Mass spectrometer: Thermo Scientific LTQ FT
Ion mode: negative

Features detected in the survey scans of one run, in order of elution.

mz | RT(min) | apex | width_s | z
154.062 | 5.20 | 1.1e4 | 8 | -
587.031 | 5.23 | 1.3e5 | 7 | -
739.162 | 5.23 | 5.2e4 | 7 | -
565.048 | 5.25 | 9.6e5 | 8 | 1
603.005 | 5.25 | 2.2e5 | 6 | -
535.038 | 5.25 | 9.2e4 | 8 | -
686.967 | 5.25 | 8.6e4 | 4 | -
606.075 | 5.25 | 3.8e4 | 8 | -
549.054 | 5.25 | 2.4e4 | 6 | -
323.029 | 5.25 | 1.6e4 | 7 | -
264.883 | 5.33 | 4.9e4 | 8 | -
644.642 | 5.33 | 3.4e4 | 7 | -
348.845 | 5.33 | 3.2e4 | 8 | -
180.921 | 5.33 | 2.6e4 | 5 | -
628.668 | 5.33 | 2.6e4 | 7 | -
714.627 | 5.33 | 1.8e4 | 7 | -
622.712 | 5.37 | 4.7e4 | 8 | -
386.800 | 5.37 | 4.0e4 | 8 | -
538.750 | 5.37 | 3.8e4 | 8 | -
302.839 | 5.37 | 3.4e4 | 8 | -
728.604 | 5.37 | 3.0e4 | 7 | -
370.827 | 5.37 | 2.5e4 | 8 | -
454.788 | 5.37 | 2.4e4 | 10 | -
556.722 | 5.37 | 2.3e4 | 9 | -
472.760 | 5.37 | 2.1e4 | 11 | -
624.710 | 5.37 | 2.1e4 | 11 | -
540.747 | 5.37 | 1.3e4 | 8 | -
638.686 | 5.39 | 5.9e4 | 10 | -
554.724 | 5.39 | 5.7e4 | 8 | -
722.647 | 5.39 | 5.0e4 | 8 | -
706.673 | 5.39 | 4.7e4 | 8 | -
470.762 | 5.39 | 4.6e4 | 8 | -
640.684 | 5.39 | 3.0e4 | 8 | -
790.634 | 5.39 | 2.9e4 | 6 | -
874.597 | 5.39 | 2.7e4 | 6 | -
259.023 | 5.42 | 8.7e4 | 7 | -
426.946 | 5.42 | 4.2e4 | 6 | -
784.775 | 5.42 | 3.3e4 | 6 | -
802.747 | 5.42 | 2.9e4 | 6 | -
602.779 | 5.42 | 1.2e4 | 7 | -
594.869 | 5.44 | 5.6e4 | 6 | -
884.711 | 5.44 | 5.4e4 | 6 | -
510.907 | 5.44 | 5.3e4 | 7 | -
800.749 | 5.44 | 4.9e4 | 6 | -
678.831 | 5.44 | 4.6e4 | 6 | -
716.786 | 5.44 | 4.1e4 | 6 | -
768.704 | 5.44 | 4.0e4 | 7 | -
684.743 | 5.44 | 3.3e4 | 9 | -
342.984 | 5.44 | 3.3e4 | 6 | -
968.673 | 5.44 | 3.2e4 | 6 | -
868.737 | 5.44 | 3.2e4 | 6 | -
852.667 | 5.44 | 3.1e4 | 7 | -
886.710 | 5.44 | 3.0e4 | 6 | -
632.825 | 5.44 | 3.0e4 | 6 | -
762.792 | 5.44 | 2.8e4 | 6 | -
952.699 | 5.44 | 2.7e4 | 6 | -
600.781 | 5.44 | 2.6e4 | 14 | -
872.640 | 5.44 | 2.2e4 | 6 | -
450.830 | 5.44 | 2.2e4 | 7 | -
936.630 | 5.44 | 2.2e4 | 7 | -
1054.633 | 5.44 | 2.1e4 | 6 | -
970.671 | 5.44 | 2.0e4 | 6 | -
625.742 | 5.44 | 1.9e4 | 6 | -
954.697 | 5.44 | 1.9e4 | 6 | -
708.752 | 5.44 | 1.8e4 | 6 | 1
596.867 | 5.44 | 1.8e4 | 6 | -
938.626 | 5.44 | 1.8e4 | 6 | -
770.704 | 5.44 | 1.7e4 | 6 | -
1036.658 | 5.44 | 1.6e4 | 6 | -
1020.591 | 5.44 | 1.6e4 | 6 | -
718.785 | 5.44 | 1.6e4 | 6 | -
854.665 | 5.44 | 1.6e4 | 6 | -
717.738 | 5.44 | 1.5e4 | 6 | -
686.739 | 5.44 | 1.5e4 | 6 | -
870.736 | 5.44 | 1.4e4 | 6 | -
758.721 | 5.44 | 1.3e4 | 6 | -
380.844 | 5.46 | 3.0e5 | 8 | -
296.882 | 5.46 | 3.0e5 | 12 | -
716.690 | 5.46 | 3.0e5 | 8 | 1
464.806 | 5.46 | 2.9e5 | 8 | -
800.653 | 5.46 | 2.2e5 | 8 | 1
700.717 | 5.46 | 1.5e5 | 9 | 1
616.755 | 5.46 | 1.4e5 | 10 | -
784.679 | 5.46 | 1.2e5 | 7 | 1
532.793 | 5.46 | 1.1e5 | 10 | -
448.832 | 5.46 | 1.0e5 | 9 | -
466.804 | 5.46 | 1.0e5 | 8 | -
868.641 | 5.46 | 9.6e4 | 7 | 1
968.577 | 5.46 | 9.3e4 | 7 | -
970.575 | 5.46 | 8.5e4 | 8 | -
364.870 | 5.46 | 7.4e4 | 10 | -
952.603 | 5.46 | 6.7e4 | 8 | 1
298.881 | 5.46 | 6.2e4 | 8 | -
280.909 | 5.46 | 6.0e4 | 14 | -
1052.540 | 5.46 | 5.7e4 | 7 | -
618.753 | 5.46 | 5.5e4 | 10 | -
1054.538 | 5.46 | 5.2e4 | 7 | -
709.703 | 5.46 | 4.5e4 | 7 | 1
750.685 | 5.46 | 4.3e4 | 6 | -
1036.564 | 5.46 | 4.1e4 | 7 | -
